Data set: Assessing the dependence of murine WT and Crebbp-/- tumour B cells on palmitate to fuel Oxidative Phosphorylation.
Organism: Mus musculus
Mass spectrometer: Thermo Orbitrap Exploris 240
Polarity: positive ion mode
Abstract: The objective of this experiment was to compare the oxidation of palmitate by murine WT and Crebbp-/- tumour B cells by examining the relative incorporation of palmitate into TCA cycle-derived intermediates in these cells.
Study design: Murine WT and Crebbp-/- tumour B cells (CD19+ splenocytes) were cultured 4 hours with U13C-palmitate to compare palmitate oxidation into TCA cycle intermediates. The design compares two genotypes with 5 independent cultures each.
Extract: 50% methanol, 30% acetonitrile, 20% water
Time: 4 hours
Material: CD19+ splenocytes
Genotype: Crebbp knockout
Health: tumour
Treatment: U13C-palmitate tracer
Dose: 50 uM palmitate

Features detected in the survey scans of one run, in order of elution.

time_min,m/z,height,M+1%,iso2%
3.06,85.076,9.1e5,-,-
3.06,194.085,7.4e5,-,-
3.06,103.087,6.8e5,-,-
3.06,98.071,2.2e5,-,-
3.06,101.071,1.4e5,-,-
3.06,124.087,9.8e4,-,-
3.11,479.192,7.4e5,21,4
3.11,178.123,4.2e5,-,-
3.11,162.076,1.2e5,-,-
3.13,157.170,9.6e4,-,-
3.14,189.123,5.4e4,-,-
3.16,276.181,1.0e6,15,-
3.16,282.201,8.3e5,8,-
3.17,147.092,9.7e5,-,-
3.17,238.092,5.7e4,-,-
3.19,85.076,4.3e5,-,-
3.19,103.087,3.3e5,-,-
3.20,212.099,6.4e5,-,-
3.20,222.116,9.0e4,-,-
3.20,258.109,7.1e4,-,-
3.20,199.169,6.4e4,-,-
3.20,171.076,5.5e4,-,-
3.22,112.062,5.3e4,-,-
3.27,85.076,3.3e5,-,-
3.27,103.087,2.6e5,-,-
3.27,212.089,2.6e5,-,-
3.28,213.101,1.0e5,-,-
3.30,194.085,8.4e5,-,-
3.30,122.097,6.2e5,-,-
3.31,406.203,5.5e4,-,-
3.33,136.062,2.7e5,-,-
3.34,134.072,6.1e4,-,-
3.38,210.134,9.1e5,10,6
3.38,394.046,7.2e4,-,-
3.39,194.085,7.4e5,-,-
3.39,114.055,8.5e4,-,-
3.39,129.066,6.9e4,-,-
3.39,116.062,5.5e4,-,-
3.41,132.066,7.6e4,-,-
3.45,103.087,9.6e5,-,-
3.45,98.071,9.4e5,-,-
3.45,253.103,3.6e5,11,-
3.45,124.087,3.5e5,-,-
3.45,101.071,2.6e5,-,-
3.45,128.082,1.3e5,-,-
3.45,115.087,1.1e5,-,-
3.45,87.055,6.2e4,-,-
3.47,114.066,5.5e5,-,-
3.47,218.066,2.8e5,13,-
3.47,258.058,2.8e5,17,-
3.47,200.055,1.8e5,-,-
3.48,340.123,5.4e4,-,-
3.50,339.140,7.2e4,-,-
3.52,221.149,1.7e5,-,-
3.52,325.154,9.1e4,-,-
3.53,219.142,1.1e6,-,-
3.53,220.145,5.2e5,-,-
3.53,166.072,1.7e5,-,-
3.53,146.118,8.3e4,-,-
3.55,283.263,5.4e4,-,-
3.56,241.155,3.6e5,-,-
3.56,645.127,6.1e4,-,-
3.59,213.101,1.2e5,-,-
3.59,237.087,5.4e4,-,-
3.61,212.089,2.9e5,-,-
3.62,353.207,9.0e4,-,-
3.62,149.023,5.6e4,-,-
3.64,147.092,1.0e6,-,-
3.64,404.218,7.4e4,-,-
3.66,167.090,8.4e5,5,-
3.66,189.073,2.9e5,-,-
3.66,212.089,2.8e5,-,-
3.66,377.174,2.3e5,19,-
3.66,548.297,1.6e5,35,-
3.66,627.116,7.4e4,-,-
3.67,404.185,1.9e5,26,-
3.69,120.081,1.2e6,10,-
3.69,194.085,8.8e5,-,-
3.69,212.090,3.0e5,-,-
3.69,149.060,1.1e5,-,-
3.69,229.155,7.7e4,-,-
3.70,226.082,1.2e5,-,-
3.73,253.264,3.2e5,23,-
3.73,215.094,1.3e5,-,-
3.75,227.200,6.8e4,-,-
3.76,223.169,6.0e4,-,-
3.78,85.076,1.0e6,-,-
3.78,103.087,7.0e5,-,-
3.78,98.071,6.2e5,-,-
3.78,124.087,2.2e5,-,-
3.78,101.071,1.5e5,-,-
3.78,319.055,1.4e5,-,-
3.78,97.076,5.7e4,-,-
3.80,530.143,5.7e4,-,-
3.81,298.115,8.0e4,-,-
3.86,122.097,6.6e5,-,-
3.87,85.076,7.2e5,-,-
3.87,103.087,5.4e5,-,-
3.90,573.174,2.1e5,-,-
3.90,218.139,1.9e5,-,-
3.92,150.128,5.3e5,-,-
3.92,362.086,3.1e5,-,-
3.92,159.028,2.4e5,-,-
3.92,307.151,1.0e5,-,-
3.94,164.143,6.7e5,-,-
3.94,101.071,2.4e5,-,-
3.94,126.103,1.4e5,-,-
3.94,87.055,6.5e4,-,-
3.95,147.092,9.8e5,-,-
3.97,239.112,1.3e5,-,-
3.97,212.105,1.1e5,-,-
3.97,239.097,1.1e5,-,-
3.97,600.185,7.4e4,-,-
3.98,683.264,1.8e5,-,-
3.98,215.158,6.0e4,-,-
4.00,95.061,6.8e5,-,-
4.00,268.140,1.1e5,-,-
4.00,574.178,5.4e4,-,-
4.01,410.215,1.0e5,-,-
4.03,494.158,5.9e4,-,-
4.03,492.187,5.4e4,-,-
4.04,103.087,1.2e6,-,-
4.04,212.099,7.6e5,-,-
4.04,472.176,5.3e5,-,-
4.04,499.187,2.2e5,22,-
4.04,215.094,1.4e5,-,-
4.04,710.275,1.4e5,36,-
4.06,477.205,1.1e6,21,8
4.06,164.143,6.4e5,-,-
4.06,122.097,6.4e5,-,-
4.06,409.212,4.3e5,-,-
4.06,88.076,2.9e5,-,-
4.06,277.062,2.4e5,-,-
4.06,240.106,1.2e5,-,-
4.06,240.103,9.9e4,-,-
4.06,432.183,8.6e4,-,-
4.06,117.102,8.1e4,-,-
4.06,688.293,7.7e4,-,-
4.06,263.084,7.6e4,-,-
4.06,661.282,5.9e4,-,-
4.06,474.172,5.7e4,-,-
4.08,112.087,1.1e6,-,-
4.08,98.071,9.4e5,-,-
4.08,101.071,3.6e5,-,-
4.08,124.087,3.5e5,-,-
4.08,212.088,2.6e5,-,-
4.08,200.237,9.8e4,-,-
4.08,283.070,9.4e4,-,-
4.08,144.102,9.3e4,-,-
4.08,142.098,5.4e4,-,-
4.09,473.180,8.4e4,-,-
4.11,262.091,1.7e5,-,-
4.11,466.197,8.3e4,-,-
4.11,458.671,7.2e4,-,-
4.12,104.107,8.4e4,-,-
4.12,212.137,5.6e4,-,-
4.14,164.143,6.5e5,-,-
4.14,98.071,6.1e5,-,-
4.14,112.051,5.9e5,16,-
4.14,370.201,4.9e5,18,-
4.14,101.071,2.5e5,-,-
4.14,228.098,2.4e5,-,-
4.14,439.186,1.3e5,38,-
4.15,229.101,6.8e4,-,-
4.17,182.084,8.7e4,-,-
4.17,204.129,8.3e4,-,-
4.17,204.117,7.8e4,-,-
4.18,114.057,6.7e4,-,-
4.20,147.092,9.6e5,-,-
4.22,262.165,2.0e5,-,-
4.23,194.118,9.8e5,-,-
4.23,130.050,1.5e5,-,-
4.25,164.143,7.1e5,-,-
4.25,76.076,1.0e5,-,-
4.25,133.099,6.9e4,-,-
4.25,419.316,6.6e4,-,-
4.25,206.138,5.7e4,-,-
4.26,119.090,4.3e5,-,-
4.26,132.098,6.3e4,-,-
4.28,219.098,2.3e5,-,-
4.28,241.079,7.9e4,-,-
4.29,133.105,9.3e5,-,-
4.29,212.089,3.0e5,-,-
4.34,194.085,1.0e6,-,-
4.34,122.096,5.9e5,-,-
4.34,188.201,5.6e5,13,-
4.34,136.112,3.3e5,-,-
4.34,452.395,6.3e4,-,-
4.36,212.098,6.4e5,-,-
4.36,132.105,1.1e5,-,-
4.37,515.316,1.1e5,-,-
4.39,148.060,6.5e4,-,-
4.40,216.098,4.8e5,12,-
4.40,204.116,2.1e5,-,-
4.42,98.071,3.9e5,-,-
4.42,124.087,2.5e5,-,-
4.42,101.071,1.2e5,-,-
4.43,162.076,5.3e5,11,-
4.45,527.157,5.9e4,-,-
4.46,216.098,4.8e5,-,-
4.48,147.092,1.1e6,-,-
4.48,122.096,7.1e5,-,-
4.48,206.123,1.3e5,-,-
4.48,206.138,1.1e5,-,-
4.48,163.133,6.6e4,-,-
4.48,172.110,5.6e4,-,-
4.50,204.128,4.2e5,-,-
4.50,179.005,1.1e5,-,-
4.50,204.110,6.2e4,-,-
4.53,127.073,1.9e5,-,-
4.53,242.223,6.5e4,-,-
4.54,136.112,4.0e5,-,-
4.54,85.029,1.1e5,-,-
4.54,316.069,9.3e4,-,-
4.54,213.185,6.3e4,-,-
4.56,186.124,3.6e5,-,-
4.56,128.071,5.3e4,-,-
4.57,204.130,3.3e5,-,-
4.57,204.133,1.3e5,-,-
4.57,207.127,9.7e4,-,-
4.57,80.037,6.6e4,-,-
4.57,145.050,5.4e4,-,-
4.59,256.166,7.4e4,-,-
4.59,204.082,5.8e4,-,-
4.59,198.128,5.3e4,-,-
4.60,204.118,3.1e5,-,-
4.60,188.128,6.6e4,-,-
4.62,147.092,9.7e5,-,-
4.62,226.993,7.5e4,-,-
4.62,212.081,5.4e4,-,-
4.64,372.319,5.3e4,-,-
4.65,329.005,1.0e5,-,-
4.65,132.098,8.1e4,-,-
4.65,420.332,7.0e4,-,-
4.67,132.104,2.2e5,-,-
4.67,212.105,8.9e4,-,-
4.67,212.107,7.9e4,-,-
4.67,191.094,7.3e4,-,-
4.67,210.079,6.8e4,-,-
4.67,371.237,6.8e4,-,-
4.67,421.233,5.5e4,-,-
4.68,150.128,4.7e5,-,-
4.68,343.190,3.4e5,17,-
4.68,189.087,1.5e5,-,-
4.68,118.069,1.4e5,-,-
4.68,118.093,1.3e5,-,-
4.70,150.058,5.3e5,-,-
4.70,119.083,3.2e5,-,-
4.70,338.156,3.0e5,-,-
4.70,235.165,1.9e5,-,-
4.70,273.048,1.2e5,-,-
4.70,134.106,6.7e4,-,-
4.70,468.162,6.3e4,-,-
4.70,371.218,6.2e4,-,-
4.70,110.060,6.1e4,-,-
4.70,212.137,5.5e4,-,-
4.71,514.312,3.7e5,-,-
4.71,164.092,2.7e5,-,-
4.73,366.187,8.0e5,16,-
4.73,370.234,2.6e5,-,-
4.73,269.088,1.1e5,-,-
4.73,217.082,8.0e4,-,-
4.73,97.040,5.5e4,-,-
4.75,194.085,9.6e5,-,-
4.75,257.074,4.7e5,12,-
4.75,103.050,2.9e5,-,-
4.75,118.094,7.0e4,-,-
4.76,235.092,2.9e5,19,-
4.76,212.089,2.8e5,-,-
4.76,252.119,1.5e5,-,-
4.76,118.090,1.1e5,-,-
4.76,118.080,7.4e4,-,-
4.76,444.271,7.3e4,-,-
4.76,118.096,7.2e4,-,-
4.76,133.099,6.4e4,-,-
4.78,118.089,3.6e5,-,-
4.79,215.094,1.4e5,-,-
4.79,137.046,8.2e4,-,-
4.79,72.081,7.2e4,-,-
4.79,425.363,6.8e4,-,-
4.79,291.070,6.8e4,-,-
4.81,277.199,5.5e4,-,-
4.81,339.159,5.4e4,-,-
4.82,117.139,2.4e5,-,-
4.84,194.085,8.7e5,-,-
4.86,384.144,7.6e4,-,-
4.87,279.159,6.9e4,-,-
4.92,133.032,5.2e5,7,-
4.92,212.090,2.9e5,-,-
4.92,104.053,2.7e5,-,-
4.92,213.101,1.3e5,-,-
4.92,532.269,1.1e5,-,-
4.93,361.146,2.0e5,-,-
4.98,85.076,9.1e5,-,-
4.98,95.061,8.0e5,-,-
4.98,103.087,7.2e5,-,-
4.98,98.071,2.1e5,-,-
4.98,124.087,9.2e4,-,-
4.98,166.053,6.5e4,-,-
5.04,123.055,1.1e5,-,-
5.06,212.088,3.0e5,-,-
5.07,154.086,6.2e4,-,-
5.09,85.076,5.9e5,-,-
5.09,103.087,5.7e5,-,-
5.09,487.285,6.0e4,-,-
5.10,176.128,1.9e5,-,-
5.15,645.127,5.8e4,-,-
5.17,139.050,3.4e5,9,-
5.17,486.281,2.1e5,-,-
5.18,138.055,1.9e5,-,-
5.18,587.308,5.5e4,-,-
5.18,249.061,5.5e4,-,-
5.20,416.185,4.5e5,22,-
5.20,276.196,2.8e5,-,-
5.20,159.092,1.0e5,-,-
5.22,176.092,9.0e4,-,-
5.23,204.123,8.8e5,-,-
5.23,186.124,4.6e5,-,-
5.23,206.130,3.2e5,-,-
5.23,221.092,6.6e4,-,-
5.23,242.158,5.3e4,-,-
5.25,194.085,1.0e6,-,-
5.26,190.107,5.4e5,-,-
5.28,261.121,8.2e4,-,-
5.29,164.143,6.1e5,-,-
5.32,175.123,1.2e6,-,-
5.32,150.128,4.0e5,-,-
5.34,382.201,4.7e5,-,-
5.34,166.086,3.0e5,-,-
5.34,171.116,1.1e5,-,-
5.34,100.078,8.0e4,-,-
5.39,95.061,9.5e5,-,-
5.42,455.181,7.6e5,21,5
5.42,112.051,5.8e5,9,5
5.42,487.179,1.6e5,24,-
5.42,100.074,1.0e5,-,-
5.43,266.075,1.5e5,-,-
5.43,256.059,6.3e4,-,-
5.45,550.709,5.9e4,-,-
5.46,457.187,5.4e4,-,-
5.48,175.071,5.5e4,-,-
5.48,212.139,5.3e4,-,-
5.50,103.087,8.6e5,-,-
5.50,98.071,3.6e5,-,-
5.50,101.071,2.2e5,-,-
5.50,128.082,1.2e5,-,-
5.51,212.089,3.4e5,-,-
5.53,194.085,1.1e6,-,-
5.53,95.061,8.8e5,8,-
5.53,261.144,6.9e4,-,-
5.54,80.131,1.1e6,-,-
5.56,204.123,1.2e6,-,-
5.56,127.050,1.1e6,-,-
5.56,175.123,9.9e5,-,-
5.56,315.159,8.7e5,12,5
5.56,132.102,7.0e5,-,-
5.56,206.130,4.0e5,-,-
5.56,383.205,9.5e4,-,-
5.56,251.091,6.9e4,-,-
5.57,212.088,3.8e5,-,-
5.57,150.128,3.7e5,-,-
5.57,129.102,1.5e5,-,-
5.59,216.066,6.7e4,-,-
5.60,190.107,5.4e5,-,-
5.60,215.094,2.1e5,-,-
5.62,193.118,2.3e5,-,-
5.62,128.054,6.8e4,-,-
5.64,212.089,4.6e5,-,-
5.64,166.107,3.4e5,-,-
5.64,425.179,1.5e5,22,-
5.65,152.057,2.0e5,-,-
5.65,172.110,6.8e4,-,-
5.65,174.039,6.1e4,-,-
5.67,191.111,6.3e4,-,-
5.68,166.072,6.9e5,-,-
5.68,217.082,7.3e4,-,-
5.68,329.174,6.2e4,-,-
5.70,103.050,2.9e5,-,-
5.70,273.048,1.7e5,-,-
5.70,212.114,6.8e4,-,-
5.70,212.076,5.4e4,-,-
5.71,125.130,1.0e6,-,-
5.71,85.076,8.1e5,-,-
5.71,103.087,7.2e5,-,-
5.71,468.162,3.1e5,22,-
5.71,124.087,2.7e5,-,-
5.71,235.092,2.4e5,-,-
5.71,213.092,2.1e5,-,-
5.71,338.156,1.7e5,-,-
5.71,188.054,7.4e4,-,-
5.71,405.173,7.3e4,-,-
5.73,257.074,1.0e6,12,-
5.73,360.222,7.6e5,16,-
5.73,166.072,7.2e5,8,-
5.73,352.171,1.4e5,-,-
5.73,500.297,7.6e4,-,-
5.75,212.088,5.4e5,-,-
5.75,283.263,5.5e4,-,-
5.76,98.071,8.9e5,-,-
5.76,126.133,3.5e5,-,-
